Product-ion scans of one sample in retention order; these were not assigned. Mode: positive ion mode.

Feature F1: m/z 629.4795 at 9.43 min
mz_array = [216.927, 226.955, 311.222, 311.262, 315.155, 317.169, 318.147, 318.176, 319.212, 560.498, 561.447, 561.508, 562.442, 562.516, 591.449, 591.494, 627.432, 627.475]
intensity_array = [15, 18, 7, 6, 11, 100, 13, 35, 9, 98, 11, 34, 10, 8, 5, 8, 6, 16]

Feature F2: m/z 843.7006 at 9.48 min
mz_array = [216.931, 226.954, 433.342, 434.347, 451.349, 452.358, 474.367]
intensity_array = [6, 6, 100, 35, 30, 6, 6]

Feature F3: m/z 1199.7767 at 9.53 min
mz_array = [387.081, 497.187, 498.931, 731.241, 1061.119, 1061.248, 1062.253, 1197.768, 1199.765]
intensity_array = [3, 3, 4, 3, 3, 3, 4, 6, 100]

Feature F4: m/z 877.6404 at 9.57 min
mz_array = [158.967, 200.946, 216.925, 218.919, 226.951, 357.061, 365.142, 383.336, 414.835, 495.322, 604.465, 625.443, 671.471, 692.594, 809.625, 810.605, 875.661, 877.639]
intensity_array = [5, 4, 5, 4, 13, 3, 4, 3, 3, 3, 5, 3, 4, 4, 3, 4, 4, 100]

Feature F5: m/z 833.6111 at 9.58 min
mz_array = [158.963, 184.077, 200.959, 218.914, 226.953, 270.976, 297.140, 356.053, 573.399, 627.494, 694.534, 709.503, 766.418, 766.517, 776.565, 829.618, 831.626, 833.610]
intensity_array = [7, 2, 2, 5, 18, 3, 3, 3, 3, 3, 3, 2, 3, 3, 3, 2, 4, 100]

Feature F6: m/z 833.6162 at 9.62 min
mz_array = [158.952, 184.073, 200.956, 216.922, 218.919, 226.899, 226.953, 355.057, 510.258, 563.280, 628.469, 652.586, 766.494, 795.646, 829.623, 831.530, 831.592, 833.610]
intensity_array = [10, 7, 8, 10, 13, 4, 11, 7, 4, 5, 4, 5, 8, 6, 5, 8, 7, 100]

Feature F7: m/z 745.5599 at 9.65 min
mz_array = [200.952, 211.072, 226.950, 270.969, 336.879, 339.186, 362.932, 404.917, 488.273, 489.316, 619.487, 628.496, 707.593, 743.365, 743.469, 743.522, 743.577, 745.563]
intensity_array = [18, 3, 11, 4, 3, 3, 3, 3, 4, 3, 4, 3, 3, 4, 10, 8, 5, 100]

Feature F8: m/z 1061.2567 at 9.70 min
mz_array = [226.951, 299.060, 355.076, 357.067, 1059.257, 1061.255]
intensity_array = [5, 8, 4, 5, 94, 100]

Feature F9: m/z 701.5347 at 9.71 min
mz_array = [111.113, 158.963, 160.048, 184.070, 226.952, 258.914, 294.935, 357.183, 362.918, 401.235, 415.246, 421.203, 421.242, 663.537, 664.588, 699.489, 699.568, 701.533]
intensity_array = [2, 10, 2, 12, 32, 2, 3, 2, 2, 2, 2, 2, 2, 3, 2, 4, 3, 100]

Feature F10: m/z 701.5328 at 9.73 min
mz_array = [158.961, 161.131, 184.073, 216.922, 226.950, 227.958, 295.216, 301.208, 325.211, 631.449, 635.400, 635.467, 662.507, 663.549, 698.526, 699.465, 699.555, 701.532]
intensity_array = [7, 4, 13, 2, 28, 2, 2, 2, 2, 2, 3, 5, 2, 3, 2, 2, 3, 100]

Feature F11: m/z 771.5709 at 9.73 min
mz_array = [134.012, 158.956, 159.961, 184.061, 216.920, 226.951, 263.088, 264.273, 294.927, 325.223, 362.928, 399.163, 417.211, 485.267, 635.451, 636.470, 769.552, 771.578]
intensity_array = [3, 9, 3, 3, 6, 47, 3, 4, 5, 5, 12, 3, 4, 4, 8, 5, 5, 100]

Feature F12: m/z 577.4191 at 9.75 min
mz_array = [209.078, 210.081, 577.417]
intensity_array = [100, 10, 13]

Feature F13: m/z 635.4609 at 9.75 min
mz_array = [158.965, 200.948, 209.081, 216.920, 225.109, 226.949, 227.956, 253.139, 264.274, 283.256, 311.290, 377.271, 632.434, 632.483, 632.530, 633.417, 633.501, 635.463]
intensity_array = [33, 5, 5, 4, 22, 59, 4, 10, 4, 27, 20, 5, 4, 5, 5, 4, 7, 100]

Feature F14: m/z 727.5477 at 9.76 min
mz_array = [146.993, 200.945, 206.892, 216.915, 226.956, 289.108, 542.432, 542.498, 659.502, 666.415, 666.488, 685.362, 685.399, 685.445, 686.405, 686.451, 724.530, 727.548]
intensity_array = [3, 6, 3, 3, 8, 3, 3, 4, 3, 3, 4, 3, 8, 10, 3, 4, 3, 100]

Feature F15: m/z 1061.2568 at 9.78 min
mz_array = [225.045, 226.953, 239.098, 241.097, 299.055, 301.056, 355.076, 356.070, 357.069, 1058.988, 1059.042, 1059.257, 1061.254]
intensity_array = [3, 9, 5, 4, 3, 5, 5, 3, 4, 3, 4, 80, 100]

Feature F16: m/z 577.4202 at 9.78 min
mz_array = [209.078, 210.080, 577.415]
intensity_array = [100, 16, 21]

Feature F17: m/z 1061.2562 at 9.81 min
mz_array = [167.051, 226.950, 239.095, 357.064, 1059.063, 1059.257, 1061.252]
intensity_array = [5, 14, 4, 6, 5, 100, 90]

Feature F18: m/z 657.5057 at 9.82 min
mz_array = [216.925, 219.025, 219.060, 226.953, 315.145, 316.158, 317.174, 587.362, 587.404, 588.413, 589.411, 589.472, 590.477, 619.520, 654.504, 655.470, 655.540, 657.500]
intensity_array = [9, 9, 60, 7, 7, 7, 43, 17, 42, 23, 12, 14, 8, 6, 6, 8, 9, 100]

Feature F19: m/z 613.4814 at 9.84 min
mz_array = [135.006, 167.055, 216.924, 226.940, 239.072, 239.105, 240.090, 261.142, 275.157, 283.260, 299.022, 333.221, 355.059, 356.074, 411.351, 610.518, 611.516, 613.473]
intensity_array = [9, 6, 12, 6, 5, 5, 5, 6, 5, 8, 5, 7, 5, 6, 6, 6, 5, 100]

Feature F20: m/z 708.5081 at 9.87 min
mz_array = [226.945, 439.201, 440.195, 495.265, 496.232, 496.263, 551.239, 551.332, 552.324, 607.387, 608.301, 608.396, 609.395, 663.455, 664.426, 665.472, 706.504, 706.583]
intensity_array = [14, 28, 8, 100, 14, 18, 12, 95, 34, 77, 7, 39, 9, 52, 21, 9, 11, 22]

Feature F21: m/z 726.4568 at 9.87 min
mz_array = [685.433, 686.436, 687.440]
intensity_array = [100, 45, 10]

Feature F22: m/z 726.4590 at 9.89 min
mz_array = [685.433, 686.437, 687.440]
intensity_array = [100, 47, 10]

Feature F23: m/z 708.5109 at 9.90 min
mz_array = [226.949, 439.188, 440.206, 495.263, 496.269, 497.270, 551.325, 552.254, 552.328, 607.293, 607.389, 608.300, 608.389, 609.404, 663.446, 664.460, 706.535, 706.595]
intensity_array = [5, 10, 7, 100, 31, 5, 92, 5, 19, 7, 67, 8, 32, 5, 34, 7, 12, 15]

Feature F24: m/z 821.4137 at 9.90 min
mz_array = [157.085, 158.966, 216.919, 226.952, 282.276, 421.233, 581.445, 685.272, 685.434, 686.333, 686.435, 687.431]
intensity_array = [5, 6, 5, 6, 5, 5, 4, 4, 100, 5, 51, 11]

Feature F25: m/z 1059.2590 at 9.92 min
mz_array = [167.049, 216.924, 225.043, 226.952, 239.091, 240.089, 299.063, 300.062, 301.065, 355.073, 356.074, 357.061, 359.027, 416.039, 429.093, 430.085, 431.071, 1059.266]
intensity_array = [9, 8, 7, 17, 22, 5, 22, 8, 10, 19, 13, 8, 14, 6, 12, 10, 6, 100]

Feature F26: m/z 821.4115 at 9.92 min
mz_array = [157.078, 158.963, 162.098, 216.921, 226.954, 265.245, 421.193, 421.227, 581.418, 685.261, 685.436, 686.442, 687.418, 687.454, 726.462, 751.486, 753.520, 819.604]
intensity_array = [9, 12, 4, 12, 27, 4, 5, 8, 4, 6, 100, 52, 9, 14, 5, 4, 5, 8]

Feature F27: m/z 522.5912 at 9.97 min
mz_array = [158.964, 264.270, 265.075, 270.312, 272.289, 502.458, 522.590]
intensity_array = [7, 3, 3, 6, 3, 3, 100]

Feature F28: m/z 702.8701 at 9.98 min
mz_array = [158.965, 184.067, 185.072, 226.952, 253.130, 294.941, 362.899, 362.922, 383.348, 430.916]
intensity_array = [15, 21, 8, 100, 6, 7, 6, 7, 5, 5]

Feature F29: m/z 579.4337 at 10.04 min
mz_array = [135.117, 209.082, 211.092, 212.097, 252.971, 301.214, 325.215, 579.440]
intensity_array = [8, 11, 100, 9, 5, 4, 9, 31]

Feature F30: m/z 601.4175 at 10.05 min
mz_array = [147.117, 149.135, 200.952, 233.075, 234.078, 369.351, 601.415]
intensity_array = [8, 4, 4, 100, 11, 5, 18]

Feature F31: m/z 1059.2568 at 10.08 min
mz_array = [167.056, 226.949, 239.091, 240.096, 241.084, 295.087, 299.060, 300.059, 355.066, 356.068, 357.064, 359.024, 360.031, 373.069, 415.037, 429.093, 430.091, 1059.256]
intensity_array = [7, 11, 21, 6, 4, 4, 16, 8, 19, 22, 9, 5, 6, 5, 5, 9, 5, 100]

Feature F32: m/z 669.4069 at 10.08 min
mz_array = [135.009, 147.120, 158.955, 226.945, 233.077, 234.078, 255.057, 311.297, 317.176, 369.361, 601.418, 602.353, 602.422, 603.491, 667.420, 667.462, 667.496, 667.542]
intensity_array = [6, 8, 5, 5, 100, 12, 5, 6, 5, 5, 63, 7, 27, 5, 7, 8, 9, 19]

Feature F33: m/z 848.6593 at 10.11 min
mz_array = [158.969, 173.017, 216.918, 226.950, 339.220, 445.216, 464.294, 484.301, 578.463, 599.479, 601.436, 685.345, 720.574, 723.490, 781.550, 782.564, 845.670, 848.665]
intensity_array = [3, 3, 7, 12, 3, 3, 3, 4, 4, 6, 4, 3, 4, 4, 3, 6, 5, 100]

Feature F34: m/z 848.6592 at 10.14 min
mz_array = [158.967, 200.953, 216.923, 226.948, 270.984, 352.868, 385.977, 386.195, 428.032, 720.516, 720.561, 720.628, 781.568, 783.624, 844.639, 845.645, 848.663]
intensity_array = [6, 3, 8, 17, 3, 3, 3, 4, 3, 4, 3, 9, 3, 3, 4, 3, 100]

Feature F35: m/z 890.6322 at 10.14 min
mz_array = [158.965, 226.951, 286.898, 352.907, 476.309, 491.139, 553.448, 554.461, 822.385, 822.483, 822.647, 823.513, 823.648, 824.649, 825.640, 844.619, 887.616, 890.641]
intensity_array = [16, 15, 5, 6, 6, 6, 7, 5, 6, 8, 100, 7, 47, 15, 5, 5, 7, 5]

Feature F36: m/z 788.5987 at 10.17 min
mz_array = [120.986, 125.004, 158.965, 184.074, 226.953, 299.181, 314.038, 418.237, 515.003, 719.549, 720.611, 721.610, 722.558, 722.624, 723.575, 785.534, 785.617, 786.606]
intensity_array = [5, 5, 5, 44, 10, 4, 6, 24, 5, 5, 100, 59, 10, 11, 8, 4, 7, 7]

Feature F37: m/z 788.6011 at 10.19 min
mz_array = [124.083, 158.960, 184.073, 226.945, 243.943, 322.959, 418.244, 720.608, 721.499, 721.574, 721.625, 722.605, 786.600]
intensity_array = [4, 6, 28, 15, 6, 4, 29, 100, 10, 35, 61, 13, 5]

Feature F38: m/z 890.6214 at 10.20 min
mz_array = [158.957, 216.919, 226.919, 226.956, 270.984, 720.529, 720.585, 720.620, 755.549, 822.398, 822.440, 822.513, 822.649, 823.362, 823.633, 824.630, 824.677, 825.668]
intensity_array = [9, 7, 7, 15, 7, 7, 7, 7, 10, 7, 9, 19, 100, 6, 48, 16, 15, 10]

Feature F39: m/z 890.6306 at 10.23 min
mz_array = [158.961, 191.036, 226.926, 226.958, 352.886, 362.935, 412.864, 755.499, 756.510, 756.547, 822.469, 822.568, 822.647, 823.586, 823.660, 824.627, 824.671, 887.657]
intensity_array = [14, 6, 5, 12, 8, 6, 6, 9, 6, 8, 13, 17, 100, 22, 27, 8, 7, 8]

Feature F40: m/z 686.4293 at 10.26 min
mz_array = [135.003, 216.914, 231.064, 276.933, 297.287, 298.032, 312.860, 324.265, 345.166, 348.993, 355.073, 375.201, 619.529, 682.580, 684.489, 684.545, 684.588]
intensity_array = [20, 29, 19, 19, 20, 28, 21, 19, 23, 24, 19, 22, 23, 19, 28, 44, 100]

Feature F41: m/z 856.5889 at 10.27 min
mz_array = [158.967, 216.928, 218.919, 226.953, 286.917, 310.933, 418.249, 472.301, 473.287, 488.295, 720.475, 720.610, 721.488, 721.619, 722.600, 852.583, 853.579, 854.674]
intensity_array = [7, 13, 12, 23, 8, 6, 7, 6, 7, 15, 6, 100, 8, 46, 13, 9, 8, 46]

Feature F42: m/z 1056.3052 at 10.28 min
mz_array = [167.054, 216.920, 225.039, 226.953, 239.096, 240.093, 299.059, 300.058, 301.057, 352.901, 355.070, 356.071, 357.064, 359.024, 373.084, 415.034, 429.074, 431.067]
intensity_array = [26, 21, 33, 75, 73, 16, 50, 18, 19, 19, 100, 35, 16, 46, 23, 21, 21, 17]

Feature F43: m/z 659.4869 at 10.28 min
mz_array = [135.000, 158.961, 181.145, 195.116, 226.957, 244.980, 345.196, 347.303, 591.351, 591.395, 591.502, 592.417, 592.499, 593.482, 656.527, 657.490, 657.529, 659.492]
intensity_array = [6, 8, 8, 6, 7, 6, 6, 6, 13, 6, 100, 13, 24, 6, 6, 10, 14, 14]

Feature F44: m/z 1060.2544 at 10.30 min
mz_array = [158.962, 167.054, 216.923, 218.921, 226.950, 239.097, 240.092, 270.970, 299.058, 352.894, 355.071, 356.068, 357.063, 359.031, 361.030, 430.095, 431.080, 1060.257]
intensity_array = [7, 10, 12, 5, 35, 18, 7, 4, 18, 6, 14, 9, 7, 5, 5, 5, 8, 100]

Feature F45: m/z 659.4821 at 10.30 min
mz_array = [203.062, 216.926, 226.954, 233.076, 301.215, 591.398, 591.494, 592.503, 593.505, 615.513, 656.436, 657.535]
intensity_array = [5, 7, 6, 8, 7, 7, 100, 47, 11, 4, 5, 5]

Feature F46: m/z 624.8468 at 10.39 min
mz_array = [158.963, 165.163, 216.921, 218.916, 226.951, 351.936, 393.967, 395.969, 421.173, 421.225, 477.962, 477.992, 540.005, 541.013, 558.011, 621.925, 622.027, 623.027]
intensity_array = [17, 5, 34, 9, 49, 4, 8, 6, 4, 8, 6, 11, 13, 7, 9, 10, 100, 23]

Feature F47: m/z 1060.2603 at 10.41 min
mz_array = [158.967, 167.059, 216.923, 225.046, 226.955, 239.096, 241.096, 294.927, 299.054, 300.062, 352.896, 355.066, 356.070, 357.069, 360.020, 420.880, 430.078, 1060.258]
intensity_array = [5, 7, 13, 11, 33, 8, 8, 6, 7, 5, 6, 9, 7, 7, 6, 5, 7, 100]

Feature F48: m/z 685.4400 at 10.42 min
mz_array = [158.963, 216.919, 225.046, 226.951, 267.103, 317.180, 355.066, 359.022, 421.228, 615.427, 617.510, 618.515, 619.525, 683.540, 683.594, 685.438]
intensity_array = [11, 17, 12, 19, 5, 13, 5, 8, 13, 8, 66, 20, 9, 12, 8, 100]

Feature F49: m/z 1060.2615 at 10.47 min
mz_array = [158.968, 167.059, 216.919, 218.924, 226.951, 239.093, 240.090, 299.061, 300.058, 301.050, 301.072, 352.894, 355.073, 356.069, 357.065, 359.030, 361.018, 1060.259]
intensity_array = [15, 7, 7, 12, 33, 12, 10, 12, 9, 7, 6, 6, 11, 12, 9, 6, 7, 100]

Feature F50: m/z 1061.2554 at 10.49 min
mz_array = [216.926, 226.924, 226.951, 241.088, 294.931, 299.061, 354.891, 356.061, 357.076, 359.056, 360.020, 417.020, 420.874, 430.907, 1059.079, 1059.260, 1061.257]
intensity_array = [7, 4, 29, 5, 4, 6, 4, 5, 6, 4, 4, 4, 4, 4, 7, 87, 100]

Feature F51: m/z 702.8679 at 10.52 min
mz_array = [158.965, 184.070, 226.886, 226.952, 317.219, 319.214, 361.235, 362.900, 700.542]
intensity_array = [24, 12, 5, 100, 8, 11, 4, 4, 7]

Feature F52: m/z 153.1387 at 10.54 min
mz_array = [96.084, 98.082, 109.073, 111.054, 111.097, 153.140]
intensity_array = [5, 4, 3, 3, 6, 100]

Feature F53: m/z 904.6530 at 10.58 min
mz_array = [158.971, 225.104, 226.952, 227.954, 243.935, 270.980, 294.920, 362.920, 430.913, 498.892, 769.570, 770.565, 836.555, 836.666, 837.527, 837.569, 837.664, 838.684]
intensity_array = [10, 6, 92, 8, 7, 6, 7, 17, 16, 5, 6, 5, 18, 100, 6, 10, 52, 12]

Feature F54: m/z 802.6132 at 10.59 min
mz_array = [158.963, 159.973, 184.082, 200.949, 226.921, 226.948, 270.977, 418.258, 665.524, 734.485, 734.621, 735.512, 735.627, 736.562, 736.602, 736.648, 799.554, 800.605]
intensity_array = [19, 6, 6, 16, 13, 35, 7, 28, 8, 7, 100, 8, 45, 6, 6, 18, 9, 7]

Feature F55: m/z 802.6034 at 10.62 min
mz_array = [135.001, 158.961, 184.065, 200.957, 226.950, 265.271, 270.965, 336.919, 362.925, 418.245, 419.257, 430.919, 665.517, 734.546, 734.623, 735.626, 736.607, 799.615]
intensity_array = [9, 11, 7, 6, 48, 6, 8, 8, 8, 28, 7, 5, 5, 13, 100, 40, 10, 9]

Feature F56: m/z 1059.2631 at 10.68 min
mz_array = [158.963, 167.060, 225.043, 226.949, 239.093, 299.063, 301.059, 355.067, 356.069, 357.075, 362.916, 373.087, 415.044, 429.068, 430.082, 431.086, 784.575, 1059.258]
intensity_array = [8, 21, 10, 35, 23, 8, 9, 19, 13, 12, 8, 7, 7, 8, 12, 8, 7, 100]

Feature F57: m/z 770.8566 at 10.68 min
mz_array = [118.088, 158.963, 196.096, 216.917, 226.951, 227.949, 294.938, 362.929, 430.910]
intensity_array = [4, 21, 5, 5, 100, 5, 4, 12, 8]

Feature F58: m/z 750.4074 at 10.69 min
mz_array = [216.925, 226.953, 270.976, 616.534, 617.458, 709.241, 709.380, 710.387, 711.377, 712.372, 748.444, 750.402]
intensity_array = [10, 8, 7, 5, 5, 7, 100, 54, 35, 18, 5, 5]

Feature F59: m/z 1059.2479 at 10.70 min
mz_array = [158.963, 167.056, 216.925, 221.087, 226.950, 239.097, 240.095, 270.941, 299.061, 300.067, 301.050, 355.064, 356.061, 357.065, 360.020, 406.954, 504.107, 1059.255]
intensity_array = [5, 7, 5, 5, 22, 12, 10, 5, 16, 7, 12, 16, 11, 10, 10, 5, 5, 100]

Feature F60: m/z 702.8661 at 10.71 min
mz_array = [158.964, 184.069, 226.918, 226.950, 294.927, 319.224, 362.912]
intensity_array = [35, 6, 10, 100, 14, 8, 6]

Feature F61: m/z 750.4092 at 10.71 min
mz_array = [135.008, 158.967, 216.914, 226.952, 340.941, 421.226, 617.454, 693.320, 709.218, 709.379, 710.380, 711.262, 711.382, 712.292, 712.384, 747.606]
intensity_array = [5, 5, 6, 15, 4, 7, 6, 6, 6, 100, 51, 7, 60, 5, 20, 6]

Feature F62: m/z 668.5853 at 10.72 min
mz_array = [134.997, 158.945, 158.965, 200.947, 226.953, 260.940, 268.124, 270.980, 311.293, 312.291, 313.280, 315.154, 393.019, 634.560, 666.456, 666.511, 666.601, 668.583]
intensity_array = [8, 10, 24, 12, 41, 6, 6, 7, 100, 13, 6, 7, 6, 8, 7, 9, 9, 54]

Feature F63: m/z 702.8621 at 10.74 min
mz_array = [158.964, 184.064, 226.951, 227.953, 294.935, 317.195, 362.924, 419.277]
intensity_array = [35, 5, 100, 6, 8, 4, 11, 4]

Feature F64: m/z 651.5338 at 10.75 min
mz_array = [158.967, 176.071, 216.928, 226.933, 226.954, 228.963, 243.943, 270.973, 294.943, 336.976, 378.020, 381.186, 421.234, 583.477, 648.532, 649.438, 649.539, 649.722]
intensity_array = [30, 52, 27, 58, 100, 27, 73, 54, 35, 28, 30, 32, 32, 28, 41, 41, 46, 47]

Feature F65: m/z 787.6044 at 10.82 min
mz_array = [158.967, 184.077, 211.091, 226.955, 243.940, 244.981, 294.952, 362.926, 505.344, 506.343, 531.380, 721.554, 722.625, 783.554, 784.584, 785.486, 785.578, 787.605]
intensity_array = [11, 19, 29, 48, 10, 9, 9, 10, 22, 16, 18, 9, 15, 9, 17, 9, 15, 100]

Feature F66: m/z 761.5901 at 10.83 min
mz_array = [125.097, 135.006, 158.965, 184.074, 211.096, 216.921, 218.921, 226.950, 270.972, 321.147, 352.889, 354.896, 421.241, 483.373, 505.333, 506.348, 759.575, 761.584]
intensity_array = [9, 9, 10, 40, 21, 38, 27, 69, 12, 8, 13, 14, 14, 11, 20, 20, 19, 100]

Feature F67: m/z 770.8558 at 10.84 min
mz_array = [158.966, 226.951, 227.959, 294.932, 321.244, 362.929, 363.931, 430.904, 703.565, 704.570, 705.542, 705.600, 727.467]
intensity_array = [18, 100, 7, 9, 5, 12, 4, 7, 44, 18, 7, 5, 7]

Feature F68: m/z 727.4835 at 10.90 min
mz_array = [134.011, 226.948, 270.978, 318.900, 345.171, 468.977, 660.597, 661.596, 685.434, 686.366, 686.436, 687.440, 723.528, 724.511, 725.472, 725.507, 725.558, 727.484]
intensity_array = [2, 5, 2, 2, 2, 2, 7, 3, 9, 2, 9, 3, 2, 2, 2, 3, 2, 100]

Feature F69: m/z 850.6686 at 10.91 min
mz_array = [135.004, 175.035, 177.014, 185.901, 226.951, 299.079, 527.326, 715.551, 783.589, 783.635, 784.591, 847.602, 850.678]
intensity_array = [5, 6, 6, 6, 20, 5, 8, 6, 7, 5, 8, 5, 100]

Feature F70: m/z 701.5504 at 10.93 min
mz_array = [158.965, 226.952, 233.049, 233.081, 234.089, 294.940, 319.172, 319.223, 320.215, 321.236, 362.925, 405.285, 405.317, 631.469, 632.470, 701.547]
intensity_array = [20, 75, 3, 13, 4, 5, 5, 33, 9, 7, 8, 3, 7, 18, 9, 100]

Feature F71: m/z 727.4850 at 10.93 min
mz_array = [225.124, 226.965, 252.977, 302.156, 358.192, 542.479, 593.424, 660.594, 661.596, 667.462, 685.267, 685.358, 685.435, 686.451, 723.557, 725.470, 725.563, 727.487]
intensity_array = [2, 2, 2, 2, 2, 2, 2, 14, 7, 3, 2, 2, 15, 8, 2, 2, 2, 100]

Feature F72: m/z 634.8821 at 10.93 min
mz_array = [158.965, 159.970, 226.952, 233.075, 234.080, 264.261, 283.263, 294.943, 362.925, 631.466, 632.468]
intensity_array = [50, 4, 100, 36, 7, 8, 6, 5, 6, 13, 13]

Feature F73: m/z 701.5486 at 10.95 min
mz_array = [158.965, 226.955, 233.078, 234.078, 294.944, 317.207, 319.224, 320.191, 320.226, 321.237, 362.925, 405.304, 423.324, 631.469, 632.386, 632.472, 633.464, 701.553]
intensity_array = [23, 57, 25, 4, 2, 3, 53, 4, 9, 7, 7, 5, 2, 54, 3, 26, 6, 100]

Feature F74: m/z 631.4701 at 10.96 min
mz_array = [158.962, 226.952, 233.011, 233.075, 234.073, 631.472]
intensity_array = [17, 36, 7, 100, 7, 54]

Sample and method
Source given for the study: animalia
Instrument: maXis
Preparation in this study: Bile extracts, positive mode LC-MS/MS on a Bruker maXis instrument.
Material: bile
Method: positive mode LC-MS/MS, maXis
Data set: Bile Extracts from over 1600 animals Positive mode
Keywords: Bile Acids, Animals, Bile Salts
MassIVE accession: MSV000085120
